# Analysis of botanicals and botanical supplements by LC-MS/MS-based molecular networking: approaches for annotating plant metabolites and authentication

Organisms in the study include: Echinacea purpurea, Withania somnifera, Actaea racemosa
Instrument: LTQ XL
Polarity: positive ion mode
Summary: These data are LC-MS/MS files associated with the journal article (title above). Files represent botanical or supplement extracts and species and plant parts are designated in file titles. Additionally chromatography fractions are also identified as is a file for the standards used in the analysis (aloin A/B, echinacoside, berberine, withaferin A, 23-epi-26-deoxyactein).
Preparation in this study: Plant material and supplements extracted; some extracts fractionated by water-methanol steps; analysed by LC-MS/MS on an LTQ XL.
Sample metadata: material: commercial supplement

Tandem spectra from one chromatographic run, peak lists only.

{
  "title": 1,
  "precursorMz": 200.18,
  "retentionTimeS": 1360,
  "msms": [[87.94, 100], [101.88, 83], [200.09, 54], [115.97, 35], [129.93, 18], [73.93, 15], [70.89, 12], [144.03, 8], [99.97, 7], [96.99, 6]]
}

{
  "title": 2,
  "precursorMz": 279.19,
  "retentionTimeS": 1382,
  "msms": [[261.22, 100], [243.11, 72], [221.08, 37], [123.01, 24], [94.91, 24], [151.00, 23], [223.04, 23], [137.05, 22], [195.11, 20], [165.04, 19]]
}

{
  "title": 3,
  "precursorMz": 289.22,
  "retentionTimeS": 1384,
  "msms": [[232.97, 100], [271.05, 45], [177.01, 10], [243.18, 6], [228.13, 3]]
}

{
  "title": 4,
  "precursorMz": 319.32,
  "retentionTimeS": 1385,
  "msms": [[301.28, 100], [261.15, 80], [255.04, 25], [275.07, 17], [122.94, 15], [263.19, 13], [258.48, 11], [231.05, 10], [259.17, 10], [164.91, 10]]
}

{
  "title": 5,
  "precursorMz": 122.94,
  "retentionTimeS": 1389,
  "msms": [[122.95, 100], [80.91, 89], [94.87, 44], [81.90, 33], [66.89, 14], [56.96, 4]]
}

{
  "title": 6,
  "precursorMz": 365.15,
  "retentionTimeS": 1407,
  "msms": [[347.22, 100], [305.21, 57], [307.15, 46], [304.53, 24], [277.25, 22], [319.23, 17], [293.21, 17], [329.24, 12], [303.30, 11], [150.94, 9]]
}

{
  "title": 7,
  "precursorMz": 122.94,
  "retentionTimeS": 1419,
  "msms": [[122.90, 100], [80.93, 54], [94.93, 41], [81.97, 15], [56.90, 5], [66.85, 5], [90.84, 3]]
}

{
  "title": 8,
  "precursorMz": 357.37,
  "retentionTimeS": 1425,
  "msms": [[357.29, 100], [339.25, 37], [296.35, 29], [269.03, 16], [209.03, 10], [267.14, 8], [297.11, 4], [235.06, 4], [223.20, 4], [122.86, 4]]
}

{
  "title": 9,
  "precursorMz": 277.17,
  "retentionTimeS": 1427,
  "msms": [[235.18, 100], [221.10, 64], [259.20, 63], [241.12, 36], [164.99, 35], [231.19, 34], [179.04, 21], [160.99, 17], [162.94, 16], [134.97, 15]]
}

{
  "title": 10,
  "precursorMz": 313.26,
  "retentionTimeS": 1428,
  "msms": [[255.15, 100], [181.01, 65], [182.99, 56], [313.23, 52], [268.29, 46], [295.13, 41], [252.05, 35], [282.12, 33], [257.23, 28], [195.27, 20]]
}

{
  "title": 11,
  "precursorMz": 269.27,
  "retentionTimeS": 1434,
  "msms": [[251.26, 100], [223.17, 27], [181.04, 22], [122.82, 20], [233.10, 18], [227.25, 17], [209.16, 16], [269.49, 16], [191.10, 15], [185.92, 15]]
}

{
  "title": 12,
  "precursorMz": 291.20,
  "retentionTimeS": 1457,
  "msms": [[273.26, 100], [233.06, 44], [163.05, 23], [150.91, 23], [229.11, 21], [231.10, 21], [247.18, 18], [203.14, 18], [188.86, 13], [217.00, 12]]
}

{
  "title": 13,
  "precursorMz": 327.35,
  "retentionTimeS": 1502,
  "msms": [[327.11, 100], [197.16, 85], [227.04, 45], [309.07, 44], [284.16, 40], [267.34, 35], [152.98, 33], [215.03, 30], [250.94, 27], [228.36, 22]]
}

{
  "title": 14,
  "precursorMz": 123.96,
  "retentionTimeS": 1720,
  "msms": [[123.90, 100], [82.87, 82], [81.92, 11], [96.86, 5], [106.98, 4]]
}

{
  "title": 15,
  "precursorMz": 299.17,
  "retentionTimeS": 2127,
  "msms": [[254.16, 100], [238.11, 60], [281.11, 23], [210.94, 11], [114.94, 10], [253.08, 9], [240.88, 8], [117.08, 8], [278.78, 7], [255.15, 6]]
}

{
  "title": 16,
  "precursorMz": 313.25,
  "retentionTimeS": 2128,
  "msms": [[252.07, 100], [181.06, 16], [197.00, 15], [295.17, 13], [182.99, 10], [255.08, 7], [161.07, 7], [209.10, 6], [211.03, 6], [122.80, 4]]
}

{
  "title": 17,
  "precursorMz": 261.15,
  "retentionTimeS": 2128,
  "msms": [[261.07, 100], [243.05, 39], [175.84, 11], [200.88, 6], [107.88, 5], [203.09, 5], [188.78, 4], [186.90, 4], [233.20, 4], [156.83, 3]]
}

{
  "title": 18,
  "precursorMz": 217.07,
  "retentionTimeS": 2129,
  "msms": [[217.08, 100], [80.79, 18], [173.06, 16], [174.94, 13], [199.13, 11], [161.05, 7], [170.73, 5], [155.89, 5], [159.02, 4], [176.05, 3]]
}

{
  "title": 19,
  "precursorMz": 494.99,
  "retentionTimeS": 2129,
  "msms": [[477.34, 100], [435.28, 79], [449.33, 72], [407.22, 62], [437.27, 60], [476.32, 55], [458.40, 53], [426.78, 37], [293.18, 37], [459.30, 34]]
}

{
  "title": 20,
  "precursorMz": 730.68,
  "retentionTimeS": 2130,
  "msms": [[730.51, 100], [645.25, 17], [672.50, 13], [670.55, 11], [666.17, 5], [669.84, 5], [712.72, 5], [716.35, 5], [587.65, 4], [684.67, 4]]
}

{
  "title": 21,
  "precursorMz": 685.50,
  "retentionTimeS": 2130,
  "msms": [[627.64, 100], [599.97, 35], [667.57, 29], [597.42, 19], [569.25, 18], [656.56, 17], [685.50, 16], [638.79, 16], [473.61, 16], [625.57, 16]]
}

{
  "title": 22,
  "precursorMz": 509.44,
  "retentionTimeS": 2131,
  "msms": [[440.83, 100], [451.08, 78], [491.41, 57], [382.93, 54], [421.29, 53], [392.91, 51], [449.31, 47], [509.28, 32], [390.84, 29], [473.07, 28]]
}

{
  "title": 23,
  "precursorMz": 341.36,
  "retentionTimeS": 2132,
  "msms": [[280.19, 100], [208.98, 43], [323.17, 40], [225.01, 39], [253.14, 25], [283.09, 23], [197.00, 18], [296.33, 18], [256.88, 16], [222.80, 15]]
}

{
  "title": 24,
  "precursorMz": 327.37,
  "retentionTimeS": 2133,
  "msms": [[282.15, 100], [208.78, 52], [266.10, 38], [258.79, 36], [210.89, 21], [206.79, 16], [309.22, 14], [269.11, 14], [296.22, 8], [227.13, 6]]
}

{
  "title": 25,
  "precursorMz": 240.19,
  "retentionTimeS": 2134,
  "msms": [[183.07, 100], [240.23, 96], [108.93, 88], [94.95, 86], [80.92, 19], [82.88, 18], [123.05, 18], [165.05, 16], [84.96, 9], [212.06, 8]]
}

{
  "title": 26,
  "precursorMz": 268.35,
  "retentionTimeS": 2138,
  "msms": [[268.28, 100], [94.98, 86], [108.89, 79], [211.15, 68], [250.14, 53], [122.99, 52], [80.89, 49], [137.07, 39], [96.83, 25], [110.95, 21]]
}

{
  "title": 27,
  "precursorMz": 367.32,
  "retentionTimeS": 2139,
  "msms": [[306.16, 100], [309.17, 25], [349.28, 18], [307.21, 8], [279.11, 7], [265.12, 6], [209.01, 5], [305.34, 5], [295.18, 5], [293.24, 4]]
}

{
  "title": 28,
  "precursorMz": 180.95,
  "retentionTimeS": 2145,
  "msms": [[139.76, 100], [122.90, 43], [160.13, 30], [162.99, 22], [138.76, 17], [135.03, 9], [136.89, 5], [121.00, 5], [171.76, 3], [108.98, 3]]
}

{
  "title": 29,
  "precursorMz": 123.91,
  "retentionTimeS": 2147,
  "msms": [[82.82, 100], [123.95, 24], [102.75, 22], [81.72, 16], [103.45, 10], [105.82, 4], [80.71, 2]]
}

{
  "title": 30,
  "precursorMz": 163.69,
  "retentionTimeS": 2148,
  "msms": [[122.77, 100], [134.99, 11], [121.86, 10], [144.92, 10], [142.76, 9], [113.79, 8], [120.89, 5], [154.12, 3], [141.10, 3], [119.82, 3]]
}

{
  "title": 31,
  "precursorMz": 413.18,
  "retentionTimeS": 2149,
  "msms": [[395.12, 100], [291.15, 77], [371.73, 56], [367.03, 49], [325.12, 46], [209.02, 38], [354.99, 37], [353.25, 32], [283.13, 26], [267.08, 23]]
}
